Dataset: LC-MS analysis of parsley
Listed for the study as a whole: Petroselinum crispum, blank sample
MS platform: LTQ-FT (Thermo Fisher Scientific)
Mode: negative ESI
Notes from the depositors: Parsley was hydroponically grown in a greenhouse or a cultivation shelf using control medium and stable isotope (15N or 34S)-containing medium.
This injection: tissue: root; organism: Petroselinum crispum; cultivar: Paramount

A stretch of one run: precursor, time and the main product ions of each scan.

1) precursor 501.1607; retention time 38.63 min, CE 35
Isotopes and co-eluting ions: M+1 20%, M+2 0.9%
intense (30-100%) at m/z 177.0301; 178.9888; 201.1088; 221.1280; 243.1388; 263.0061; 381.2184.
moderate (5-30%) at m/z 143.0126; 158.9834; 161.0399; 174.9989; 191.1288; 198.9774; 215.1161; 217.1214; 219.1223; 260.9918; 293.1415; 302.9902; 321.0560; 323.0947; 339.0674; 363.0813; 405.2407; 423.2919; 455.1649; 457.1906; 483.2204.

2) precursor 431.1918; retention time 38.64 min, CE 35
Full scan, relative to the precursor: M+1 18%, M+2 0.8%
intense (30-100%) at m/z 179.0151; 225.0472.
moderate (5-30%) at m/z 142.8679; 161.0020; 385.0235.
faint (0-5%) at m/z 223.0984; 269.1764; 307.1890; 354.8368; 387.1397.

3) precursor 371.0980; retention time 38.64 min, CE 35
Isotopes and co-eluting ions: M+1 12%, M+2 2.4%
intense (30-100%) at m/z 249.0164.
moderate (5-30%) at m/z 231.0283; 353.2009.
faint (0-5%) at m/z 113.0263; 120.9856.

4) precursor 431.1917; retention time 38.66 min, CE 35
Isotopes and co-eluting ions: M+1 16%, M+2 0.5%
intense (30-100%) at m/z 178.9231; 224.9153.
moderate (5-30%) at m/z 143.0298; 160.9060; 269.1095; 385.2352.
faint (0-5%) at m/z 223.1105; 343.3054; 355.0096.

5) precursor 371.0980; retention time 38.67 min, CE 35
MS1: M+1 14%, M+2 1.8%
intense (30-100%) at m/z 249.1476.
moderate (5-30%) at m/z 230.9713; 353.1272.
faint (0-5%) at m/z 112.9954; 120.9848; 175.0240.

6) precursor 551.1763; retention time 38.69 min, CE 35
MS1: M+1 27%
intense (30-100%) at m/z 193.0876; 389.1700.
moderate (5-30%) at m/z 178.0517; 195.0688.
faint (0-5%) at m/z 165.1084; 285.2335; 341.1393.

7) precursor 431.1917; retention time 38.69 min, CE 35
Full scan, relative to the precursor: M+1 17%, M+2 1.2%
intense (30-100%) at m/z 178.9839; 224.9806.
moderate (5-30%) at m/z 160.8818; 354.8850; 385.1485.
faint (0-5%) at m/z 130.9991; 265.0856; 386.3859; 387.2563.

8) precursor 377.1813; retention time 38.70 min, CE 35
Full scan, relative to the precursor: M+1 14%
intense (30-100%) at m/z 331.2484.
moderate (5-30%) at m/z 160.9831; 215.1215; 294.9946; 297.3221; 313.0414; 317.0206; 333.1070; 359.3622; 362.2748.
faint (0-5%) at m/z 245.2432; 248.8738; 251.1006; 298.9361; 332.1763; 341.3351; 361.3103.

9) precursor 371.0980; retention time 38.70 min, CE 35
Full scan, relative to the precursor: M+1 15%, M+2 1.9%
intense (30-100%) at m/z 249.1149.
moderate (5-30%) at m/z 231.0951; 353.1272.
faint (0-5%) at m/z 112.9227; 120.9902.

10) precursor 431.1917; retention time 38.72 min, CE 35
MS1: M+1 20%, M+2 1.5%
intense (30-100%) at m/z 179.0055; 224.9263.
moderate (5-30%) at m/z 143.0109; 160.9094; 385.0575.
faint (0-5%) at m/z 130.8941; 354.8827.

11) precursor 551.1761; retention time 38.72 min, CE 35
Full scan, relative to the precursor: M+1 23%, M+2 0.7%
intense (30-100%) at m/z 193.0012; 389.1725.
moderate (5-30%) at m/z 195.0143; 341.1486.
faint (0-5%) at m/z 164.9994; 178.0124; 235.0389; 345.3126; 491.3343.

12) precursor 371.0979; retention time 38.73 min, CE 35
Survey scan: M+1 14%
intense (30-100%) at m/z 249.0588.
moderate (5-30%) at m/z 231.1257; 353.1028.
faint (0-5%) at m/z 112.9515; 121.0349.

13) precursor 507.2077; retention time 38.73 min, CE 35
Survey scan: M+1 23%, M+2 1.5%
intense (30-100%) at m/z 461.2525.
moderate (5-30%) at m/z 335.1303; 345.2538; 447.4118; 489.3369.
faint (0-5%) at m/z 174.9370; 417.2163; 463.0638; 471.3879.

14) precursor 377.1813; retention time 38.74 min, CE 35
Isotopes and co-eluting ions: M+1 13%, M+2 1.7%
intense (30-100%) at m/z 331.2707; 359.3569.
moderate (5-30%) at m/z 195.0386; 211.1269; 215.1825; 240.9812; 251.1304; 295.2280; 297.1172; 315.2246; 317.2964; 329.0201; 333.0852; 341.1956; 358.7286; 361.2963; 362.1461.
faint (0-5%) at m/z 118.8391; 187.0018; 248.8804; 253.0853; 257.1909; 260.2802; 278.1752; 291.2481.

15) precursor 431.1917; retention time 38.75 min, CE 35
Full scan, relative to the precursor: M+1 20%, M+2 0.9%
intense (30-100%) at m/z 178.9741; 224.9201.
moderate (5-30%) at m/z 143.0385; 161.0000; 355.0293; 385.3251.
faint (0-5%) at m/z 265.1618; 268.9625; 387.2187.

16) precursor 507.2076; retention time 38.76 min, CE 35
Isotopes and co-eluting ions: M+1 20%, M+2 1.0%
intense (30-100%) at m/z 461.2985.
moderate (5-30%) at m/z 335.0851; 489.3376.
faint (0-5%) at m/z 174.9280; 345.1810; 445.2491; 447.3684; 488.3166.

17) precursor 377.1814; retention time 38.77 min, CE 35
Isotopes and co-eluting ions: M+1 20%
intense (30-100%) at m/z 215.0802; 331.1994; 333.2628; 341.0528; 359.4344.
moderate (5-30%) at m/z 191.1678; 195.2004; 251.2457; 253.2498; 295.2361; 297.1538; 315.1195; 329.2634; 334.0385; 362.4107; 368.4456.
faint (0-5%) at m/z 120.9278; 129.0411; 161.0186; 165.1086; 221.2078; 241.0801; 289.0993; 296.2006; 303.0825; 311.2766; 318.0524; 361.4362.

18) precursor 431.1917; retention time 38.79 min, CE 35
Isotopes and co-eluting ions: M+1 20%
intense (30-100%) at m/z 179.0399; 224.9928; 385.3315.
moderate (5-30%) at m/z 142.9476; 161.0220; 222.9730; 269.1045; 355.2270; 384.7193.
faint (0-5%) at m/z 130.9762; 148.9822; 265.2689; 310.1793; 371.2474; 386.3433; 387.2983; 413.4276.

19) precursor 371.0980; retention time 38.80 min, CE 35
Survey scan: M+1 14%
intense (30-100%) at m/z 249.0736.
moderate (5-30%) at m/z 231.0543; 353.2120.
faint (0-5%) at m/z 112.9970; 120.8932.

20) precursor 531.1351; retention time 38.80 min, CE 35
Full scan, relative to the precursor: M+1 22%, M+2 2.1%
intense (30-100%) at m/z 487.2144.
moderate (5-30%) at m/z 485.2823.
faint (0-5%) at m/z 195.1012; 513.2518.

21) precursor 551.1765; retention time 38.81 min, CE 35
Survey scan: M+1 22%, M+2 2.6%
intense (30-100%) at m/z 193.0525; 389.0526.
moderate (5-30%) at m/z 195.0016; 341.1852; 505.1013; 507.3090.
faint (0-5%) at m/z 165.0085; 177.9385; 327.1814; 345.1704; 353.1790; 375.1505; 491.2361; 509.1811; 513.2021; 533.1223.

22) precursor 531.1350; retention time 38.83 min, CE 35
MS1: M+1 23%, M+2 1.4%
intense (30-100%) at m/z 487.2589.
faint (0-5%) at m/z 485.2037; 513.2213.

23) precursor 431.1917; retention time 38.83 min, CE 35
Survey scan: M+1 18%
intense (30-100%) at m/z 178.9453; 385.1486.
moderate (5-30%) at m/z 160.8991; 223.1336; 225.0088; 355.0912; 387.1334; 413.2097.
faint (0-5%) at m/z 142.9083; 153.1233; 205.0931; 247.2114; 269.1709; 299.2011; 343.0268; 386.1606.

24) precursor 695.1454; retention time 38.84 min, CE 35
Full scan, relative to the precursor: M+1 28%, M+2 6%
intense (30-100%) at m/z 650.4393; 651.2830; 677.2482.
moderate (5-30%) at m/z 255.1903; 259.1802; 319.3480; 327.2196; 357.3247; 477.5430; 479.1656; 497.3936; 514.9595; 518.6632; 519.3515; 525.4177; 545.1666; 558.2535; 565.5526; 573.2725; 574.9330; 578.7713; 603.3828; 616.2508; 635.2440; 647.5012; 663.4063; 676.2151; 686.8505.

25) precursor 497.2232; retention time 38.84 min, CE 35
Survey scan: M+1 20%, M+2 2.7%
intense (30-100%) at m/z 321.2731; 365.3380; 437.3036; 451.2158; 453.3178; 461.1698; 479.2000.
moderate (5-30%) at m/z 161.0935; 175.0288; 203.1404; 347.1361; 379.3408; 399.3611; 411.3637; 417.3687; 478.5358.
faint (0-5%) at m/z 156.9868; 283.2782; 310.9578; 366.2480; 377.4187; 391.1976; 430.6823; 450.3241; 455.5388; 460.2312.

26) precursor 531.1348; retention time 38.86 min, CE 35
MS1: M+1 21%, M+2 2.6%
intense (30-100%) at m/z 487.2228.
faint (0-5%) at m/z 355.1744; 485.1714.

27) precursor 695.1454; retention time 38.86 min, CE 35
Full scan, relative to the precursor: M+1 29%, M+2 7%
intense (30-100%) at m/z 651.3710.
moderate (5-30%) at m/z 327.0314; 357.1937; 518.4063; 573.4826; 579.3155; 607.2144; 650.5987; 663.3239; 676.3290; 677.2831.
faint (0-5%) at m/z 214.9195; 355.2352; 381.4111; 487.1364; 489.1827; 490.5010; 561.9495; 563.1429; 565.5565; 575.3188; 585.1153; 596.6292; 597.7326; 609.2560; 648.9502; 665.5351; 677.9081.

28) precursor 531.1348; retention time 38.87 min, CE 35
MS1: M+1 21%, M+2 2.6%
intense (30-100%) at m/z 488.2646.
moderate (5-30%) at m/z 487.2024.
faint (0-5%) at m/z 306.2446; 445.1736; 454.2858; 486.2379.

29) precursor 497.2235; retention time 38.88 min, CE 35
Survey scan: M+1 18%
intense (30-100%) at m/z 321.2885; 365.3060; 437.2080; 453.2561; 461.3014; 479.2060.
moderate (5-30%) at m/z 156.9469; 161.0378; 174.9507; 335.3354; 345.1081; 379.3061; 411.1932; 417.3902; 451.2042; 462.3249; 478.1278.
faint (0-5%) at m/z 190.8961; 203.1762; 240.7698; 277.0250; 299.1424; 300.8250; 303.2159; 346.9424; 366.3757; 412.2944; 434.3204.

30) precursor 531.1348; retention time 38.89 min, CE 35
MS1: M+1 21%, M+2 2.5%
intense (30-100%) at m/z 487.1950.

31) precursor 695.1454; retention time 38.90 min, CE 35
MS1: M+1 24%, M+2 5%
intense (30-100%) at m/z 651.3082.
moderate (5-30%) at m/z 327.1349; 372.7919; 489.3621; 518.3530; 608.7088; 618.3592; 645.6991; 649.3449; 650.3386; 663.3390; 673.4796; 676.1422; 677.0078.
faint (0-5%) at m/z 295.3066; 335.1242; 339.0195; 376.3916; 427.1966; 431.0668; 477.2914; 485.1719; 486.3608; 487.2864; 515.3149; 562.1601; 597.3402; 662.3802.

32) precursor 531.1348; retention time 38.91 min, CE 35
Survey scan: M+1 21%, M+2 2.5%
intense (30-100%) at m/z 488.2523.
moderate (5-30%) at m/z 487.3290; 514.4467.
faint (0-5%) at m/z 369.9248; 444.7947; 470.0952; 486.3518; 497.3913.

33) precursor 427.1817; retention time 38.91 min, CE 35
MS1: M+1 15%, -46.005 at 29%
intense (30-100%) at m/z 381.2491.
moderate (5-30%) at m/z 241.0654.
faint (0-5%) at m/z 242.9672; 265.1219; 383.1940.

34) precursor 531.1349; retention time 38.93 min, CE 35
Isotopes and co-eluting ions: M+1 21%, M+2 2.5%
intense (30-100%) at m/z 487.2648.

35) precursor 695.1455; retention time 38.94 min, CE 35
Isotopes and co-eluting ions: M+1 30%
intense (30-100%) at m/z 650.6261; 651.2317.
moderate (5-30%) at m/z 306.1385; 324.3408; 327.2963; 357.1492; 442.4240; 447.1727; 485.3414; 489.3171; 518.6733; 519.3665; 582.3770; 596.4461; 604.4614; 676.3651; 677.3774.
faint (0-5%) at m/z 304.3111; 425.4457; 487.5938; 517.8313; 565.1772; 571.3945; 586.8992; 663.2300; 664.4750; 669.3790; 678.3001.

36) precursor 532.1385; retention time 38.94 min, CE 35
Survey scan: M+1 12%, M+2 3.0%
intense (30-100%) at m/z 488.2935.
moderate (5-30%) at m/z 487.2639; 514.0975.
faint (0-5%) at m/z 356.2643; 470.4510; 513.3228.

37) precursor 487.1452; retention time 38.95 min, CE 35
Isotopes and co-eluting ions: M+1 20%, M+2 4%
intense (30-100%) at m/z 383.2142; 427.1327.
moderate (5-30%) at m/z 175.1147; 195.1000; 196.1316; 197.1149; 269.1275; 325.0072; 357.2542; 369.2924; 401.0609; 425.3380; 443.1458; 469.1298.
faint (0-5%) at m/z 161.0151; 197.9711; 251.2119; 288.1829; 293.3306; 309.2346; 356.2612; 365.4080; 399.3443; 441.0721; 445.2246; 451.3534; 468.0195; 470.2824.

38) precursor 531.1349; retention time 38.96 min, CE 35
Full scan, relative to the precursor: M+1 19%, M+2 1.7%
intense (30-100%) at m/z 487.2335.

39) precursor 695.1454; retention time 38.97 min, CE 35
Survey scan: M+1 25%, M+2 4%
intense (30-100%) at m/z 650.5367; 651.3970; 677.1362.
moderate (5-30%) at m/z 306.1647; 327.2392; 339.2790; 357.1974; 445.4047; 447.0211; 486.2715; 487.3904; 495.9682; 505.2702; 518.9915; 563.1995; 566.4564; 573.5620; 591.3063; 607.2979; 608.3007; 609.2755; 618.5270; 631.2112; 646.5100; 649.1203; 665.3771; 672.5568; 676.4216.

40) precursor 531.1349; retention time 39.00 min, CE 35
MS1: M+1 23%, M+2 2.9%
intense (30-100%) at m/z 487.2070.
moderate (5-30%) at m/z 355.2660; 485.2299; 513.2535.
faint (0-5%) at m/z 469.3917.

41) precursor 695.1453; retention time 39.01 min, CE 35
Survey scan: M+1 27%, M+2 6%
intense (30-100%) at m/z 327.2390; 339.2232; 651.3779.
moderate (5-30%) at m/z 219.1570; 282.1743; 308.9487; 312.1520; 324.0854; 357.1706; 447.2836; 485.1172; 487.1570; 513.3781; 518.3646; 519.4265; 533.2896; 561.2395; 609.2405; 649.3638; 650.6939; 667.3216; 676.3188; 677.3490.
faint (0-5%) at m/z 469.2300; 569.3725; 575.2151; 607.5067; 633.0843.

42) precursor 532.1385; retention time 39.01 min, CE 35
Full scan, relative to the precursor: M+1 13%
intense (30-100%) at m/z 488.2440.
moderate (5-30%) at m/z 486.1951; 514.2546.
faint (0-5%) at m/z 193.0648; 243.1859; 304.8107; 326.3632; 355.1078; 356.1964; 365.3679; 370.1096; 445.2621; 460.9535; 469.1468; 497.5522; 498.2288.

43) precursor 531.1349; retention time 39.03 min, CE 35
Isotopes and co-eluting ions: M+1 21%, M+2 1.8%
intense (30-100%) at m/z 487.1936.

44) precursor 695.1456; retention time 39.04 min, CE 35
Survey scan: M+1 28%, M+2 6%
intense (30-100%) at m/z 327.2684; 339.2062; 651.2186.
moderate (5-30%) at m/z 297.1987; 309.1608; 324.1448; 337.0606; 650.2905; 677.4336.
faint (0-5%) at m/z 294.2317; 295.1328; 312.3283; 325.0134; 357.1899; 431.3199; 485.1564; 486.2139; 518.7003; 533.1215; 608.9474; 633.3647; 635.2692; 638.0092; 676.3046.

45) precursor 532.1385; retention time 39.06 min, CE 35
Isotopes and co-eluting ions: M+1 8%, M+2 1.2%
intense (30-100%) at m/z 488.2880.
moderate (5-30%) at m/z 355.3925; 445.1260; 470.1768; 487.5762.
faint (0-5%) at m/z 356.2729; 370.1370; 380.3162; 426.1249; 440.1142; 485.7787; 514.3829.

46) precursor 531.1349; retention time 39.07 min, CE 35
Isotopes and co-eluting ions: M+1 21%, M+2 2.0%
intense (30-100%) at m/z 487.2457.
faint (0-5%) at m/z 355.1861.

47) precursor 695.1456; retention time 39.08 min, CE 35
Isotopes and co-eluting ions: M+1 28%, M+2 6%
intense (30-100%) at m/z 309.2097; 327.2083; 339.2428.
moderate (5-30%) at m/z 297.2111; 312.2003; 324.2369; 357.2495; 650.6130; 651.3792.
faint (0-5%) at m/z 263.1718; 279.0062; 281.1383; 283.1904; 291.1180; 294.0720; 308.3149; 337.1740; 486.1568; 677.2076.

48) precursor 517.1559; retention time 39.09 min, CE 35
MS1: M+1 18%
intense (30-100%) at m/z 473.2325; 499.1838.
moderate (5-30%) at m/z 193.0491; 337.1470; 341.2392; 455.3128.
faint (0-5%) at m/z 157.0036; 175.0467; 179.1028; 235.1073; 343.1903; 355.1870; 457.3026.

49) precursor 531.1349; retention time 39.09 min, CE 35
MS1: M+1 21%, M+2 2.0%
intense (30-100%) at m/z 488.3069.
moderate (5-30%) at m/z 356.2354; 487.2304.
faint (0-5%) at m/z 289.0997; 486.0867; 514.4736.

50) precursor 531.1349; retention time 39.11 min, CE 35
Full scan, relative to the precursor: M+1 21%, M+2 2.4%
intense (30-100%) at m/z 487.2100.

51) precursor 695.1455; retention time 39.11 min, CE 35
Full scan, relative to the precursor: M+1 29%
intense (30-100%) at m/z 309.1683; 327.2010; 339.1408.
moderate (5-30%) at m/z 297.1890; 312.1392; 324.1400.
faint (0-5%) at m/z 269.1227; 279.2206; 294.2698; 337.1949; 357.3103; 651.2347; 677.4557.
